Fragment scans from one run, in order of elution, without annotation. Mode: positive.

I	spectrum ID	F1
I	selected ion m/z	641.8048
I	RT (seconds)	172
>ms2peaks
127.0348 → 24
127.0860 → 26
143.1139 → 45
268.1265 → 39
341.1787 → 30
471.7195 → 100
472.2214 → 76
556.7523 → 95
557.2529 → 80
557.7513 → 40

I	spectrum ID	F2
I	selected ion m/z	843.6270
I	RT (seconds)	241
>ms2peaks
250.0878 → 19
477.4893 → 24
670.0473 → 19
698.1696 → 19
780.1196 → 23
798.3307 → 18
813.9139 → 21
836.6250 → 20
840.4242 → 19
843.6256 → 100

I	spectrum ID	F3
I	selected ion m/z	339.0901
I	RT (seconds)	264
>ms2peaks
163.0089 → 18
184.0031 → 27
189.0205 → 100
189.0548 → 17
195.0345 → 16
197.0227 → 16
207.0323 → 55
211.9675 → 14
225.0421 → 40
235.1984 → 14

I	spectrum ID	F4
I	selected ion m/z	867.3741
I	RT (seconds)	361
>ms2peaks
164.0408 → 11
437.1880 → 12
444.7493 → 9
450.9122 → 9
453.1704 → 100
454.1719 → 25
455.1621 → 12
474.2591 → 12
523.2161 → 9
665.2505 → 9

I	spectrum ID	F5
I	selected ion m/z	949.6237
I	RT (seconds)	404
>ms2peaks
104.1021 → 28
184.0697 → 12
337.2738 → 7
382.9813 → 7
496.3401 → 100
497.3427 → 39
498.2583 → 12
499.2616 → 8
518.3348 → 19
519.3231 → 8

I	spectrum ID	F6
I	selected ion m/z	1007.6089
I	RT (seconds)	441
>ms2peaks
184.0721 → 10
482.3336 → 16
484.3221 → 10
504.3040 → 18
505.3001 → 10
524.3687 → 29
525.3767 → 16
526.2897 → 100
527.2911 → 43
1007.6097 → 10

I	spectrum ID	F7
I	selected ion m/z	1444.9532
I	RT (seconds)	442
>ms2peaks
342.3096 → 12
465.3094 → 11
482.3249 → 100
483.3224 → 50
484.3359 → 13
504.3045 → 12
505.3101 → 13
961.6366 → 16
963.6353 → 36
964.6429 → 26

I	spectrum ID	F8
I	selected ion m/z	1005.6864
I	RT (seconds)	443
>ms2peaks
104.1061 → 7
482.3253 → 13
504.3083 → 15
524.3707 → 100
525.3767 → 50
526.2888 → 24
526.3791 → 7
527.2987 → 17
528.3047 → 7
546.3484 → 8

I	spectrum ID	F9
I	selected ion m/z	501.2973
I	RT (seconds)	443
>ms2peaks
120.9638 → 17
184.0694 → 13
195.0040 → 14
318.1676 → 9
341.3070 → 22
359.2111 → 9
381.2949 → 11
443.2470 → 16
461.2624 → 100
462.2644 → 17

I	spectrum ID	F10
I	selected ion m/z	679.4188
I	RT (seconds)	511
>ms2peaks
137.1334 → 12
184.0737 → 31
239.2397 → 17
292.2994 → 10
349.2743 → 10
507.2831 → 10
536.4993 → 11
631.3059 → 10
677.4127 → 11
679.4174 → 100

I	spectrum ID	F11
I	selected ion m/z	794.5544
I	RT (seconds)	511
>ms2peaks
140.0648 → 20
184.0724 → 100
277.2187 → 20
495.4058 → 65
496.4102 → 22
535.4373 → 23
606.5496 → 20
617.5132 → 35
619.5177 → 20
635.5204 → 30

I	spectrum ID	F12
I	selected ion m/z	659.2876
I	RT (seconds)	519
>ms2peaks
147.1139 → 13
180.0327 → 13
184.0937 → 13
264.2858 → 12
268.1259 → 11
377.2840 → 12
386.0297 → 13
391.1553 → 11
583.2000 → 14
659.2850 → 100

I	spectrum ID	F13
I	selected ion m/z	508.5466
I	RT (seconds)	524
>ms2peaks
85.0980 → 30
89.1034 → 14
133.0842 → 15
140.0730 → 17
152.0029 → 15
242.1927 → 19
256.2653 → 25
334.3899 → 16
364.2892 → 15
508.5443 → 100

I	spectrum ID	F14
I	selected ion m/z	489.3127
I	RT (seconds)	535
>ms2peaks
86.0937 → 12
101.0696 → 13
105.0696 → 9
124.0764 → 10
154.0833 → 9
208.1812 → 9
241.1805 → 11
293.1290 → 9
421.2918 → 10
489.3147 → 100

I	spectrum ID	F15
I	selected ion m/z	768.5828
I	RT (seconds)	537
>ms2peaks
164.0054 → 12
184.0723 → 100
186.0770 → 11
341.3145 → 16
563.5321 → 10
585.4943 → 10
624.5309 → 15
709.5205 → 21
711.5334 → 11
768.5818 → 39

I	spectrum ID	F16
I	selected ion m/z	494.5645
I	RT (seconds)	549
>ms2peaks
213.1725 → 6
221.1462 → 6
258.2894 → 7
278.2318 → 6
297.2270 → 7
309.1160 → 7
393.2334 → 7
434.2006 → 6
492.3805 → 7
494.5652 → 100

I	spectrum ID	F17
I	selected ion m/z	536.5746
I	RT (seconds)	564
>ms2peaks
88.0723 → 8
99.0432 → 8
251.0849 → 9
256.2613 → 12
265.3012 → 11
284.2924 → 18
284.3469 → 10
299.3008 → 11
477.3105 → 8
536.5764 → 100

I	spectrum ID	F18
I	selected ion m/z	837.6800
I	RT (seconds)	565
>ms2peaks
101.0735 → 10
184.0713 → 100
185.0783 → 19
577.5111 → 20
652.6006 → 15
654.6166 → 14
780.5826 → 35
782.5565 → 18
835.6111 → 11
837.6740 → 17

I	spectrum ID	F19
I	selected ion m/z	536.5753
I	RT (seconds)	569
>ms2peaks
95.0832 → 11
198.0530 → 7
254.2541 → 9
264.2608 → 12
284.2949 → 13
354.3704 → 7
522.5222 → 8
526.8218 → 7
533.4586 → 6
536.5741 → 100

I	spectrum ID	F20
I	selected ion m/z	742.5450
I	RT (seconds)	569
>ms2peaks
109.1000 → 10
146.9769 → 9
164.0081 → 11
184.0714 → 100
556.5001 → 12
558.4832 → 12
603.5327 → 55
604.5372 → 19
605.5486 → 26
682.4749 → 9

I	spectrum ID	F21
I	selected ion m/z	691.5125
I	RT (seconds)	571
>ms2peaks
138.0531 → 22
174.1390 → 17
184.0728 → 24
240.1136 → 18
263.9175 → 19
409.2514 → 19
551.4950 → 19
575.4963 → 39
689.4966 → 18
691.5126 → 100

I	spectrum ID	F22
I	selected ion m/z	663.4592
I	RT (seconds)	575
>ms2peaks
101.0677 → 47
109.0994 → 47
353.2270 → 69
495.2710 → 100
502.5390 → 47
523.4767 → 64
524.4858 → 46
551.3247 → 53
660.5838 → 63
661.4625 → 78

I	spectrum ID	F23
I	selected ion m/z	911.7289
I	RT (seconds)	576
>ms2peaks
184.0722 → 20
247.1685 → 23
305.9794 → 26
335.2172 → 24
455.0495 → 18
508.5507 → 19
823.6586 → 29
908.5203 → 20
909.7137 → 100
911.7328 → 80

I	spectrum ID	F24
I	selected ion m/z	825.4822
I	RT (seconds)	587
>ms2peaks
184.0716 → 100
264.0753 → 12
264.2649 → 46
305.9800 → 98
306.9785 → 33
314.1870 → 13
618.6064 → 13
630.6177 → 32
639.4894 → 13
825.4824 → 29

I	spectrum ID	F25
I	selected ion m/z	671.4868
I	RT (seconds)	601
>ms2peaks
119.0881 → 18
141.0891 → 16
157.9723 → 15
183.1783 → 16
334.2052 → 16
339.2996 → 16
369.3575 → 15
613.3359 → 16
669.5106 → 21
671.4883 → 100

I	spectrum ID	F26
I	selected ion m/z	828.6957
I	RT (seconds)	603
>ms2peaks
146.9816 → 8
184.0719 → 100
252.2715 → 12
264.2662 → 17
305.9819 → 28
630.6265 → 20
631.6339 → 7
649.6265 → 9
689.6394 → 9
826.4976 → 8

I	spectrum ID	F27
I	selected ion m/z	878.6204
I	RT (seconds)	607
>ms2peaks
184.0690 → 26
243.2285 → 22
264.2679 → 45
272.2660 → 24
273.2598 → 24
518.4879 → 35
519.4927 → 50
536.5042 → 100
537.5103 → 93
698.5573 → 34

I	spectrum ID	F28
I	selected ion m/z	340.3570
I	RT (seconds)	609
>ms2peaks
88.0731 → 14
95.0872 → 11
144.1369 → 8
176.1199 → 8
183.0998 → 8
184.0718 → 9
256.2650 → 9
298.3046 → 8
338.3672 → 8
340.3564 → 100

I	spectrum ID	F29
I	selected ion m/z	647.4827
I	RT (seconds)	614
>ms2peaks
91.0503 → 17
137.0959 → 17
184.0698 → 37
264.2686 → 61
282.2768 → 16
283.2797 → 24
310.2039 → 16
644.6028 → 18
645.4734 → 20
647.4821 → 100

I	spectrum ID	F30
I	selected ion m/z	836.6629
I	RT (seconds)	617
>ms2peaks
158.9680 → 20
184.0706 → 30
208.1069 → 17
576.5039 → 19
653.5439 → 19
721.4783 → 16
776.5840 → 22
781.6145 → 16
834.6459 → 17
836.6601 → 100

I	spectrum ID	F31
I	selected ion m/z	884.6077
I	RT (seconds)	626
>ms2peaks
179.1403 → 7
184.0716 → 12
305.9760 → 9
319.2287 → 6
525.2452 → 6
556.3821 → 6
603.5469 → 6
881.6913 → 6
882.4999 → 6
884.6119 → 100

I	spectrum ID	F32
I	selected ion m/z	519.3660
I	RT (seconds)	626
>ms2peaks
72.9485 → 26
80.9466 → 23
107.0802 → 26
120.0767 → 27
407.2453 → 52
408.2402 → 24
485.9665 → 28
500.3754 → 24
517.4643 → 26
519.3691 → 100

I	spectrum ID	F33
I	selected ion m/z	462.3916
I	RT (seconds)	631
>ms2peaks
121.0613 → 19
134.9976 → 20
138.0497 → 21
154.0906 → 26
162.9044 → 19
283.0742 → 21
365.2797 → 19
420.3430 → 99
421.3407 → 23
462.3954 → 100

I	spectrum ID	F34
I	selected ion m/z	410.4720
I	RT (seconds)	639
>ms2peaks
90.9726 → 10
124.9992 → 9
149.1340 → 10
184.0738 → 10
184.0935 → 12
280.2982 → 9
310.1165 → 9
380.3324 → 10
408.3216 → 10
410.4716 → 100

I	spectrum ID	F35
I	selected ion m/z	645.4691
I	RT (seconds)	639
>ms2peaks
162.0503 → 13
208.1311 → 15
225.1015 → 13
233.1869 → 16
281.1042 → 12
313.2766 → 12
389.2229 → 28
391.2478 → 14
577.5531 → 13
645.4698 → 100

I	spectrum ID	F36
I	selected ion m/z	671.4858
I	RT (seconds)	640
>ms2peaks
97.0963 → 12
121.0982 → 13
136.0854 → 15
146.9789 → 12
282.2775 → 16
297.0904 → 11
368.3637 → 12
389.2155 → 18
389.2507 → 12
671.4866 → 100

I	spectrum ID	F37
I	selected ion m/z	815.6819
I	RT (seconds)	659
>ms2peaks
184.0712 → 100
185.0786 → 15
216.9207 → 12
264.2693 → 34
265.2768 → 12
282.2833 → 13
617.6015 → 14
628.5283 → 15
635.6054 → 16
636.6039 → 16

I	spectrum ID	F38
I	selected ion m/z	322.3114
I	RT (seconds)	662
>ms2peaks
97.0485 → 11
106.9138 → 10
110.0601 → 24
166.1225 → 10
180.1371 → 11
194.1565 → 12
214.1234 → 12
283.1753 → 10
294.1686 → 10
322.3117 → 100

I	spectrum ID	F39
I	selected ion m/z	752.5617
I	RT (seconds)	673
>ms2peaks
89.0602 → 20
184.0695 → 23
253.0728 → 35
574.5097 → 15
588.5505 → 18
616.5609 → 18
617.5690 → 18
620.5380 → 15
713.4742 → 16
752.5608 → 100

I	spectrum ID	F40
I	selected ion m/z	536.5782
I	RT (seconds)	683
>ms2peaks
249.1555 → 4
280.2559 → 4
281.2973 → 6
282.2794 → 13
282.3522 → 4
284.2983 → 9
285.2979 → 5
299.3087 → 4
450.3726 → 4
536.5792 → 100

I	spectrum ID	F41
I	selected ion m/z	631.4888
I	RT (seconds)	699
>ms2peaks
119.0829 → 12
133.1006 → 12
152.1173 → 12
226.9478 → 13
295.1017 → 12
376.2599 → 12
575.5107 → 14
629.3691 → 14
629.4725 → 12
631.4839 → 100

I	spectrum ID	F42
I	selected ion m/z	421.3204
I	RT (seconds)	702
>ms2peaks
97.0317 → 20
176.0776 → 13
183.0728 → 14
185.0821 → 12
195.0851 → 12
196.0998 → 12
241.1094 → 13
321.1423 → 15
403.3085 → 14
421.3208 → 100

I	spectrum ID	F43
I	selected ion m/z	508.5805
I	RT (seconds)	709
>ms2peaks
101.0556 → 9
254.2863 → 14
256.2603 → 11
258.2866 → 9
284.2941 → 11
430.3135 → 9
447.3005 → 8
469.3680 → 9
492.5516 → 9
508.5809 → 100

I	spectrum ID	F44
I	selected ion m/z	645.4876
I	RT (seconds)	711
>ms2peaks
158.9575 → 13
211.2036 → 11
264.2709 → 26
282.2720 → 22
478.4144 → 17
576.4987 → 100
577.5013 → 34
578.5081 → 20
598.5169 → 13
599.4851 → 10

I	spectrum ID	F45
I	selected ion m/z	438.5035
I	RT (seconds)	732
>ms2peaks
101.0674 → 9
104.0051 → 15
148.0069 → 12
164.0300 → 10
186.2276 → 10
194.9903 → 9
214.2127 → 13
214.2411 → 11
237.1680 → 11
438.5063 → 100

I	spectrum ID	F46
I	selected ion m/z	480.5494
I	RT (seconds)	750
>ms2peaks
85.1014 → 8
90.9706 → 7
95.0812 → 7
134.0198 → 7
162.0552 → 7
181.1063 → 8
187.0940 → 7
281.0506 → 7
477.4906 → 9
480.5497 → 100

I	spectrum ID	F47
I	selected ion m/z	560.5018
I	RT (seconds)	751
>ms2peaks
116.0803 → 14
133.1007 → 11
226.9630 → 11
274.1808 → 13
282.2813 → 11
298.9796 → 11
520.3166 → 11
557.5720 → 11
558.5775 → 12
560.5055 → 100

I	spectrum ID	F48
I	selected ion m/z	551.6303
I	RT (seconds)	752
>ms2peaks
97.0960 → 19
139.1094 → 25
176.0687 → 19
256.1463 → 21
271.2820 → 18
298.3429 → 18
465.5223 → 27
482.5441 → 30
496.9933 → 24
551.6326 → 100

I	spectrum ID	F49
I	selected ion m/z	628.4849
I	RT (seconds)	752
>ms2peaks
154.0995 → 7
167.0422 → 7
263.0606 → 8
521.6897 → 7
560.4972 → 100
561.4998 → 47
562.5075 → 7
569.3289 → 7
626.6579 → 8
626.9135 → 7

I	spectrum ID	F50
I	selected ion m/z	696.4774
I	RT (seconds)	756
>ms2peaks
90.9746 → 5
160.9894 → 6
311.2940 → 5
560.5012 → 100
560.5772 → 5
561.5073 → 28
561.6369 → 5
562.5108 → 15
579.1793 → 5
694.6282 → 7

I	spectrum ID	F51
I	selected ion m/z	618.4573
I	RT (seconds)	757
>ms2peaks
80.9480 → 9
148.0744 → 12
164.1086 → 10
230.9904 → 9
560.5029 → 100
560.6265 → 9
561.5056 → 15
562.4972 → 12
615.5697 → 11
616.5711 → 12

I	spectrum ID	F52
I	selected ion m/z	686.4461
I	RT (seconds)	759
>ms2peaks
85.0315 → 13
247.2431 → 13
355.0843 → 16
402.3587 → 12
551.2659 → 10
559.4924 → 11
560.5013 → 100
561.5061 → 43
683.5246 → 10
684.5700 → 10

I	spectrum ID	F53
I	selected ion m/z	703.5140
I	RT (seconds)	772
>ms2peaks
86.0946 → 23
123.0883 → 11
184.0705 → 88
297.2747 → 11
332.1604 → 14
362.9347 → 14
422.3482 → 11
516.3884 → 13
700.5631 → 11
703.5111 → 100

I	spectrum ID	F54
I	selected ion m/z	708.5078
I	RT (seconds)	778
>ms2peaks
495.2673 → 71
551.3254 → 79
551.3987 → 15
552.3222 → 23
553.3375 → 18
607.3858 → 100
608.3968 → 44
609.3933 → 36
663.4529 → 88
664.4550 → 53

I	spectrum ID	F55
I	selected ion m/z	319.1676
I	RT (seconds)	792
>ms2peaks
148.9380 → 11
212.1057 → 12
213.1128 → 43
236.1080 → 15
237.1152 → 31
251.1268 → 12
261.1109 → 13
278.1391 → 17
279.1404 → 12
319.1685 → 100

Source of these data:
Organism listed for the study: Homo sapiens
MS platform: maXis
Preparation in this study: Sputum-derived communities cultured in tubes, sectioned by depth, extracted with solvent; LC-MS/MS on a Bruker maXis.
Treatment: tobramycin
Material: sputum culture section
Dataset: 3D WinCF Tubes
Keywords: cystic fibrosis
